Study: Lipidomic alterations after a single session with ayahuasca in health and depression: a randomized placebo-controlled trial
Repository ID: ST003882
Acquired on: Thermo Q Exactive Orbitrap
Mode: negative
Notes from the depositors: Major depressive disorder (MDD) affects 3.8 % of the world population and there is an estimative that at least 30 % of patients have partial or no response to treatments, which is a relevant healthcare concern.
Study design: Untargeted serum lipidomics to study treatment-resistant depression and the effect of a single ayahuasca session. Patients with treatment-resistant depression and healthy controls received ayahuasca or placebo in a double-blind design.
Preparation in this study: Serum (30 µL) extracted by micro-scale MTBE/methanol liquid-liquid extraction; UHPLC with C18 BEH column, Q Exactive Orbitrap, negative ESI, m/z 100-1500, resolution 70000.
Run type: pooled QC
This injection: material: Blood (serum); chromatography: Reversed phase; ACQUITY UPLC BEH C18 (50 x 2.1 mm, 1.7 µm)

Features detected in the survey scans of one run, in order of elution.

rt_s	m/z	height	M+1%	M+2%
361	415.307	1.5e5	-	-
361	173.045	1.0e5	-	-
361	347.878	8.1e4	-	-
362	276.931	1.4e5	-	-
362	423.384	1.0e5	-	-
362	387.203	9.7e4	-	-
364	428.915	8.4e4	-	-
364	149.009	8.0e4	-	-
364	299.150	1.2e5	-	-
364	300.081	9.7e4	-	-
364	418.913	8.0e4	-	-
365	568.947	8.6e4	-	-
366	412.950	1.0e5	-	-
366	391.316	9.5e4	-	-
366	229.144	8.4e4	-	-
366	123.056	8.3e4	-	-
366	298.247	8.1e4	-	-
367	216.989	1.6e5	-	-
367	375.293	1.2e5	-	-
367	259.119	9.0e4	-	-
368	146.960	1.5e5	-	-
368	176.981	8.2e4	-	-
369	255.960	1.1e5	-	-
369	257.103	9.2e4	-	-
369	391.305	7.9e4	-	-
369	470.260	2.2e5	-	-
369	465.335	1.1e5	-	-
369	163.040	1.0e5	-	-
369	280.236	1.0e5	-	-
369	218.963	1.0e5	-	-
369	492.247	9.2e4	-	-
369	159.976	8.1e4	-	-
369	189.007	7.6e4	-	-
370	480.309	1.1e5	-	-
371	245.103	7.6e4	-	-
372	201.077	1.3e5	-	-
372	490.873	1.0e5	-	-
372	157.994	8.3e4	-	-
372	215.165	7.8e4	-	-
372	240.945	7.6e4	-	-
372	216.989	1.4e5	-	-
372	131.061	7.7e4	-	-
373	216.918	1.6e5	-	-
373	159.103	1.1e5	-	-
373	127.076	9.4e4	-	-
373	175.098	8.3e4	-	-
374	364.928	1.3e5	-	-
374	459.260	1.1e5	-	-
374	461.240	1.1e5	-	-
374	149.061	8.8e4	-	-
374	625.237	7.7e4	-	-
374	352.949	1.1e5	-	-
374	358.951	8.2e4	-	-
374	206.980	7.7e4	-	-
374	182.989	7.7e4	-	-
375	145.087	1.1e5	-	-
375	125.900	1.1e5	-	-
376	169.936	8.0e4	-	-
377	231.943	9.2e4	-	-
377	183.033	8.5e4	-	-
377	217.089	1.6e5	-	-
377	543.230	1.1e5	-	-
377	569.222	8.8e4	-	-
377	259.155	8.5e4	-	-
377	215.165	8.0e4	-	-
378	255.124	8.5e4	-	-
378	231.087	8.5e4	-	-
379	217.014	3.5e5	-	-
379	146.972	1.8e5	-	-
379	407.265	9.8e4	-	-
380	171.020	1.0e5	-	-
380	403.307	2.7e5	-	-
381	415.233	1.1e5	-	-
381	471.262	8.3e4	-	-
382	290.906	9.8e4	-	-
382	118.041	1.0e5	-	-
382	356.977	1.0e5	-	-
382	303.145	8.1e4	-	-
382	249.150	7.7e4	-	-
382	213.114	7.6e4	-	-
383	327.254	8.3e4	-	-
384	178.963	1.2e5	-	-
384	204.026	1.1e5	-	-
385	361.012	1.3e5	-	-
385	223.028	7.9e4	-	-
385	412.874	7.9e4	-	-
385	145.087	7.8e4	-	-
385	217.017	1.4e5	-	-
385	270.252	1.1e5	-	-
385	347.878	8.1e4	-	-
386	286.951	7.9e4	-	-
386	298.156	7.9e4	-	-
386	341.196	7.6e4	-	-
387	217.108	1.3e5	-	-
387	237.950	1.1e5	-	-
387	183.005	9.7e4	-	-
387	469.311	9.3e4	-	-
387	290.169	9.0e4	-	-
387	418.913	8.6e4	-	-
387	314.873	7.8e4	-	-
388	569.222	9.4e4	-	-
388	424.856	9.2e4	-	-
388	371.170	8.4e4	-	-
389	300.263	8.9e4	-	-
389	255.961	8.1e4	-	-
390	146.960	1.6e5	-	-
390	188.972	8.7e4	-	-
390	234.929	7.7e4	-	-
390	343.037	7.7e4	-	-
390	375.166	9.5e4	-	-
390	591.280	8.1e4	-	-
390	433.208	7.8e4	-	-
391	157.036	9.1e4	-	-
391	225.113	8.2e4	-	-
391	318.037	7.6e4	-	-
392	161.045	7.8e4	-	-
392	209.004	7.7e4	-	-
393	407.265	1.1e5	-	-
393	139.023	7.9e4	-	-
393	301.166	7.7e4	-	-
393	216.992	4.0e5	-	-
393	141.011	2.8e5	-	-
393	490.873	8.5e4	-	-
394	311.295	1.1e5	-	-
394	165.041	9.1e4	-	-
394	216.984	8.2e4	-	-
394	597.256	7.6e4	-	-
395	357.192	1.0e5	-	-
395	169.017	8.9e4	-	-
395	513.303	7.8e4	-	-
395	123.056	7.6e4	-	-
396	129.019	1.2e5	-	-
396	580.362	1.2e5	-	-
396	218.963	9.3e4	-	-
396	343.176	1.2e5	-	-
396	412.950	9.5e4	-	-
396	435.861	8.3e4	-	-
396	331.176	8.0e4	-	-
397	433.955	1.3e5	-	-
397	336.952	8.6e4	-	-
397	465.352	8.2e4	-	-
397	172.106	7.8e4	-	-
398	176.981	1.1e5	-	-
398	173.045	9.0e4	-	-
398	117.056	8.7e4	-	-
400	217.014	3.5e5	-	-
400	194.928	1.3e5	-	-
400	216.988	1.3e5	-	-
400	291.007	7.9e4	-	-
400	231.943	7.7e4	-	-
401	122.033	9.9e4	-	-
401	469.312	9.2e4	-	-
401	171.020	1.0e5	-	-
401	843.594	8.9e4	-	-
401	255.961	8.8e4	-	-
401	282.252	7.9e4	-	-
401	568.948	7.6e4	-	-
402	431.228	1.0e5	-	-
402	391.306	9.4e4	-	-
403	217.091	1.2e5	-	-
404	141.011	2.7e5	-	-
404	301.166	9.3e4	-	-
404	217.108	9.1e4	-	-
404	389.182	7.8e4	-	-
404	187.134	9.9e4	-	-
404	214.189	7.9e4	-	-
405	410.163	8.5e4	-	-
406	125.900	9.2e4	-	-
407	330.947	1.0e5	-	-
407	206.981	7.7e4	-	-
407	197.963	2.0e5	-	-
407	216.917	1.5e5	-	-
407	246.994	9.4e4	-	-
407	448.997	8.5e4	-	-
407	189.007	8.4e4	-	-
407	435.861	7.6e4	-	-
408	217.014	3.1e5	-	-
408	127.076	1.1e5	-	-
408	194.928	9.8e4	-	-
408	159.976	9.5e4	-	-
408	407.282	8.3e4	-	-
408	118.041	7.8e4	-	-
408	572.805	7.5e4	-	-
409	259.119	9.2e4	-	-
409	333.156	8.0e4	-	-
409	117.056	7.6e4	-	-
409	317.160	1.1e5	-	-
409	412.874	9.0e4	-	-
410	274.962	9.3e4	-	-
410	280.236	8.2e4	-	-
410	161.045	7.8e4	-	-
411	242.176	2.4e5	-	-
411	163.040	1.0e5	-	-
411	283.192	8.9e4	-	-
411	369.301	8.6e4	-	-
411	451.875	8.1e4	-	-
411	465.352	7.6e4	-	-
412	141.011	2.6e5	-	-
412	156.952	8.7e4	-	-
413	141.061	1.4e5	-	-
